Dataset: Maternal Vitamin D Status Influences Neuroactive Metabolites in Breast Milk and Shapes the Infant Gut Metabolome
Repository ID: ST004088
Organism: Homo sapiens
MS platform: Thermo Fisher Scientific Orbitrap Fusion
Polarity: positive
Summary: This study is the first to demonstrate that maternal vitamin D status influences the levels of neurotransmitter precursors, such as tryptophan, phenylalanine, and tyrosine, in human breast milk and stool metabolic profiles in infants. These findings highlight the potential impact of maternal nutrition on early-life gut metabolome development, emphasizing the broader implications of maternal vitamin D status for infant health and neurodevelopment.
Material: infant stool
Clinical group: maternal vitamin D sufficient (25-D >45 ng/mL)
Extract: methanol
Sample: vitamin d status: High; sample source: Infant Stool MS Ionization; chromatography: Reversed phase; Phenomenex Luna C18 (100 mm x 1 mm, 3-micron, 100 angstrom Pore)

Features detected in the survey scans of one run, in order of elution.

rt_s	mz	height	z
779	532.3322	1.2e5	2
779	546.3478	7.1e4	2
779	527.7458	5.6e4	-
779	416.3004	5.5e4	-
779	321.1305	5.3e4	1
779	460.3112	4.8e4	1
779	443.2847	3.8e4	-
779	523.8189	3.3e4	1
779	385.2669	3.1e4	2
779	488.3425	2.8e4	-
779	325.2220	2.5e4	-
779	512.7827	1.8e4	-
780	520.7943	8.5e4	2
780	528.2489	7.1e4	2
780	535.3736	4.8e4	1
780	529.2504	4.1e4	2
781	382.2196	3.8e4	2
781	502.7945	3.0e4	-
781	534.8101	2.1e4	-
781	139.0754	4.9e4	-
781	325.0242	2.9e4	-
781	524.3207	1.9e4	-
782	371.3290	6.6e4	-
782	185.0808	5.9e4	-
782	253.6524	5.2e4	-
782	639.3011	3.0e4	1
782	512.2810	2.9e4	-
783	542.8074	6.5e4	2
783	551.2637	4.8e4	2
783	542.2769	2.5e4	-
784	592.2906	3.5e4	-
784	545.8324	3.4e4	2
784	613.2791	2.0e4	-
784	554.3453	1.1e5	2
784	550.2621	6.0e4	2
784	568.3608	4.9e4	2
784	362.7241	3.8e4	-
784	147.8304	3.6e4	-
784	463.2185	3.2e4	1
784	324.1224	2.2e4	-
784	384.7512	2.0e4	-
784	590.3054	1.9e4	-
784	556.8229	1.9e4	2
785	322.6182	1.1e5	2
785	147.8285	5.1e4	-
785	418.2335	3.4e4	-
785	534.2941	2.6e4	2
785	379.2487	2.3e4	2
785	617.7718	2.2e4	2
786	524.3063	1.0e5	1
786	549.7591	4.6e4	-
786	252.1430	3.7e4	2
786	435.1218	2.9e4	1
786	393.2644	2.3e4	2
786	532.3182	8.0e4	1
786	383.2426	4.7e4	1
786	563.3800	3.8e4	1
786	343.1639	3.3e4	-
786	524.8076	3.2e4	-
786	315.1359	2.9e4	2
786	268.1290	2.5e4	-
787	362.2224	9.6e4	-
787	370.7356	4.1e4	2
787	424.1898	3.2e4	-
787	554.8326	3.0e4	-
787	404.2327	2.2e4	2
788	571.7719	3.6e4	-
788	532.8195	3.0e4	-
789	307.1438	9.8e4	-
789	371.3291	5.5e4	-
789	572.2752	4.8e4	2
789	590.3739	4.2e4	-
789	504.3374	3.5e4	-
789	621.3272	3.5e4	-
789	544.3375	2.6e4	-
789	564.2896	2.3e4	2
789	257.1495	2.3e4	-
789	556.3072	2.2e4	-
789	532.3688	2.1e4	-
789	414.3060	2.0e4	-
789	615.2948	1.2e5	-
789	319.1287	6.9e4	1
789	564.8204	6.2e4	1
789	487.3109	3.2e4	1
790	319.1652	2.5e4	-
790	553.8294	1.3e5	2
790	307.6454	3.2e4	-
790	327.1485	1.9e4	-
791	301.1546	6.0e4	-
791	565.3222	3.6e4	-
791	289.1546	2.9e4	-
791	266.1023	8.8e4	1
791	301.1182	2.4e4	-
792	616.2990	5.9e4	-
792	563.3458	4.0e4	-
792	369.2484	3.0e4	-
792	567.8455	2.1e4	-
792	576.3584	8.6e4	2
792	568.3322	8.2e4	-
792	384.7370	3.7e4	-
792	590.8755	2.5e4	-
792	576.8455	2.1e4	-
794	392.7486	4.4e4	2
794	278.1420	3.5e4	-
794	415.2774	3.1e4	2
794	401.2617	2.5e4	2
794	386.2747	2.3e4	-
794	429.2931	1.8e4	-
794	384.2352	8.8e4	-
794	280.0862	7.0e4	1
794	370.1068	2.1e4	-
794	475.2468	1.9e4	-
795	575.8424	9.8e4	2
795	612.3866	3.8e4	2
795	578.3198	1.8e4	-
795	598.3711	8.2e4	2
795	620.8858	4.3e4	-
795	594.2880	3.5e4	2
795	634.3996	3.4e4	-
795	587.3350	2.6e4	-
795	568.8335	2.5e4	-
795	595.2892	2.2e4	-
796	617.3019	1.8e4	2
796	593.7847	2.4e4	-
797	283.9977	2.3e4	-
797	586.8333	4.5e4	-
798	423.2748	2.3e4	-
798	265.9871	1.1e5	1
798	208.0968	1.0e5	-
798	262.0161	8.9e4	1
798	597.8552	7.7e4	2
798	386.0445	7.2e4	1
798	628.8830	5.7e4	1
798	371.3289	4.7e4	-
798	186.0438	4.4e4	2
798	217.0184	3.8e4	-
798	554.3680	3.5e4	1
798	548.3635	3.4e4	1
798	576.3945	2.2e4	-
798	404.0550	2.1e4	-
798	239.1641	2.1e4	-
798	194.0299	1.9e4	-
798	274.0379	1.9e4	-
799	620.3840	6.3e4	1
799	608.8462	4.8e4	-
799	269.0752	4.8e4	2
799	120.0808	3.1e4	-
799	552.1071	2.8e4	1
799	153.0252	2.1e4	-
799	481.2574	2.0e4	-
799	257.1747	1.8e4	-
799	305.0430	2.8e4	-
799	210.1125	2.3e4	-
800	606.3685	1.3e5	2
800	628.3813	9.8e4	1
800	406.2483	6.9e4	2
800	307.0137	4.7e4	-
800	628.2787	3.6e4	1
800	166.0863	3.3e4	-
800	531.3370	3.2e4	1
800	267.1590	2.7e4	-
800	615.7975	2.2e4	-
800	590.8465	2.1e4	-
800	638.3137	1.9e4	-
801	414.7616	3.7e4	2
801	630.8591	2.9e4	2
801	437.2904	2.2e4	-
801	251.1853	1.0e5	1
802	609.3478	2.6e4	-
802	321.1444	1.0e5	1
802	642.3971	5.1e4	2
802	430.3008	3.4e4	1
802	296.2431	2.7e4	-
802	182.0812	2.3e4	-
802	463.2184	2.1e4	-
803	633.3678	1.3e5	-
803	619.8680	5.7e4	2
803	219.0991	2.2e4	-
803	458.3320	2.2e4	-
803	634.9014	2.0e4	-
803	413.2743	3.2e4	1
803	304.1178	2.4e4	-
804	147.0804	8.8e4	1
804	179.1066	8.4e4	1
804	337.1757	5.1e4	-
804	273.1672	2.7e4	-
804	633.8695	8.8e4	-
804	303.1339	5.4e4	1
804	305.1131	2.6e4	-
804	459.3035	2.6e4	-
805	186.1852	4.4e4	-
806	445.2879	2.4e4	2
806	428.2613	7.7e4	2
806	634.3717	3.8e4	-
806	436.7747	3.5e4	2
807	575.3386	2.0e4	-
808	604.2427	1.2e5	1
808	641.8812	3.9e4	2
808	592.3895	3.1e4	1
808	589.3012	3.8e4	-
808	575.3629	2.8e4	1
809	569.3286	2.4e4	1
811	450.2744	5.8e4	2
811	440.2176	2.7e4	1
811	247.1077	8.6e4	1
811	458.7876	3.3e4	2
811	114.0734	3.1e4	-
811	467.3008	2.7e4	-
811	481.3164	2.2e4	2
812	537.3892	4.8e4	1
812	225.0547	4.2e4	2
812	128.1070	1.1e5	-
812	188.0706	7.7e4	-
812	430.2255	6.0e4	1
812	232.1455	3.6e4	-
812	171.5304	2.5e4	-
813	205.0733	1.0e5	1
813	304.9980	9.7e4	-
813	222.0761	7.5e4	1
813	160.0757	6.0e4	1
813	371.3297	4.7e4	-
813	146.0600	4.0e4	-
813	302.1022	2.4e4	-
813	485.3468	2.1e4	1
813	236.0553	2.0e4	-
813	371.6814	1.9e4	-
813	301.0269	5.3e4	1
813	319.1287	5.2e4	-
813	409.1392	4.0e4	1
813	464.0661	3.3e4	-
813	457.3004	3.0e4	-
813	605.0235	2.7e4	-
814	301.1182	4.2e4	1
814	474.3268	3.0e4	1
814	465.0736	2.6e4	-
814	131.0685	2.5e4	-
814	420.0765	2.3e4	-
814	196.0968	2.1e4	-
814	254.1586	4.6e4	-
814	151.0171	4.0e4	-
814	590.0138	2.5e4	-
814	118.0651	2.1e4	-
814	131.0856	1.8e4	-
815	143.0339	1.9e4	-
816	195.6356	7.5e4	2
816	312.1441	3.8e4	-
816	619.3642	3.0e4	-
816	605.3325	2.1e4	1
816	605.3582	1.8e4	-
816	604.6891	2.4e4	-
817	636.4152	2.5e4	1
817	619.3889	2.0e4	-
817	566.3985	1.9e4	-
817	472.2874	7.0e4	2
817	269.1369	3.1e4	2
817	503.3295	2.9e4	2
817	489.3139	2.8e4	-
817	619.6989	2.8e4	3
818	628.2787	4.4e4	1
818	361.1395	3.8e4	1
818	480.8006	3.3e4	-
818	217.1070	3.3e4	-
818	565.3951	5.3e4	-
819	282.1019	4.2e4	-
819	244.1455	6.7e4	2
819	243.0188	3.2e4	-
819	525.3426	2.8e4	-
819	546.3843	2.0e4	-
821	634.0397	2.6e4	-
821	474.1325	2.6e4	1
821	259.1176	2.3e4	-
821	217.1071	4.2e4	-
821	511.3269	3.4e4	-
821	518.3529	3.1e4	1
821	173.0808	1.8e4	-
822	494.3005	5.9e4	2
822	371.3391	1.9e4	-
822	277.1281	3.3e4	1
822	322.1859	2.3e4	-
823	501.3265	2.8e4	-
823	502.8137	3.3e4	2
823	648.7149	2.2e4	3
823	294.1547	2.0e4	-
824	321.1444	8.9e4	-
824	304.1179	3.9e4	1
824	296.0811	2.1e4	-
824	345.2271	1.8e4	-
825	290.1420	5.1e4	-
825	524.8267	3.8e4	-
826	165.0481	2.7e4	-
826	516.3134	7.4e4	2
826	322.1478	2.2e4	-
826	547.8573	1.8e4	-
827	117.0699	6.3e4	1
827	303.1339	4.9e4	-
827	533.3399	4.4e4	2
828	471.1982	3.7e4	1
829	371.3289	5.4e4	-
829	525.3284	2.0e4	2
829	590.4102	1.9e4	-
830	337.1757	5.7e4	1
830	545.3526	2.6e4	-
830	195.1016	6.1e4	1
830	562.3788	3.2e4	1
830	198.1125	2.6e4	-
830	212.1281	2.2e4	-
831	243.0876	2.6e4	-
831	547.3415	2.2e4	-
831	555.3528	5.0e4	2
832	538.3264	9.1e4	2
832	569.3685	3.6e4	2
832	484.2761	2.8e4	1
832	546.8397	4.5e4	-
833	319.1288	1.9e4	-
833	560.8411	7.5e4	2
833	577.3658	7.5e4	1
834	591.3816	4.1e4	2
835	568.8526	6.4e4	2
835	577.8675	3.5e4	2
835	560.3393	1.4e5	-
836	606.4047	3.0e4	-
836	589.3785	2.7e4	1
837	284.0579	2.5e4	-
837	283.0501	3.2e4	-
837	616.2853	2.4e4	-
837	334.2739	2.0e4	-
838	613.3945	6.3e4	2
838	599.8806	4.6e4	2
838	211.0965	2.1e4	-
839	582.3523	1.3e5	2
839	590.8656	7.2e4	2
839	601.8566	1.9e4	2
840	599.3789	7.9e4	-
840	636.4109	1.8e4	-
841	219.1379	8.4e4	1
841	633.4043	2.0e4	-
842	130.1227	1.2e5	-
842	612.8784	7.5e4	2
842	403.2466	4.6e4	3
842	486.2230	3.2e4	1
843	196.6434	5.0e4	-
843	604.3653	1.4e5	2
843	621.3917	1.0e5	2
843	513.2987	6.4e4	1
843	635.4076	5.7e4	2
843	258.1511	5.3e4	2
844	623.8695	2.6e4	2
844	392.2793	2.4e4	1
845	312.2168	7.4e4	1
845	168.6121	3.9e4	-
845	423.5974	5.4e4	-
845	271.1651	2.1e4	-
846	118.0651	1.2e5	1
846	643.4046	9.6e4	2
846	634.8914	7.6e4	2
846	645.8825	1.8e4	2
847	417.9219	1.1e5	3
847	429.2729	1.9e4	3
847	459.3019	1.8e4	-
847	359.0478	4.5e4	1
847	223.1328	4.5e4	1
847	423.9318	3.6e4	-
848	339.2195	2.3e4	2
849	648.3912	1.2e5	2
849	468.3112	2.8e4	3
849	301.1546	2.7e4	-
849	449.9582	2.6e4	3
849	271.1175	2.5e4	-
849	462.2920	2.2e4	-
849	458.9676	1.8e4	-
850	438.2728	8.0e4	3
850	414.1108	2.2e4	-
850	451.2756	1.9e4	3
850	285.1663	1.9e4	-
850	304.1736	1.8e4	-
851	432.9317	1.3e5	-
851	433.2660	5.0e4	-
851	165.0910	4.3e4	-
851	443.9483	3.6e4	3
851	433.6002	1.9e4	-
851	473.9775	3.6e4	3
851	466.2854	1.8e4	-
852	449.6237	3.8e4	-
852	453.6169	3.1e4	-
852	448.2757	2.8e4	-
852	245.6823	2.8e4	-
852	482.6430	2.3e4	-
852	402.2164	1.9e4	-
853	452.9482	1.1e5	-
853	447.9414	8.6e4	-
853	464.2991	6.1e4	3
853	458.6237	5.9e4	3
853	482.9865	3.3e4	3
853	222.1125	3.0e4	-
853	465.9509	2.5e4	-
854	473.6429	4.9e4	-
854	478.9745	8.4e4	3
854	453.2827	8.0e4	-
854	488.3183	6.5e4	3
855	333.1444	7.7e4	1
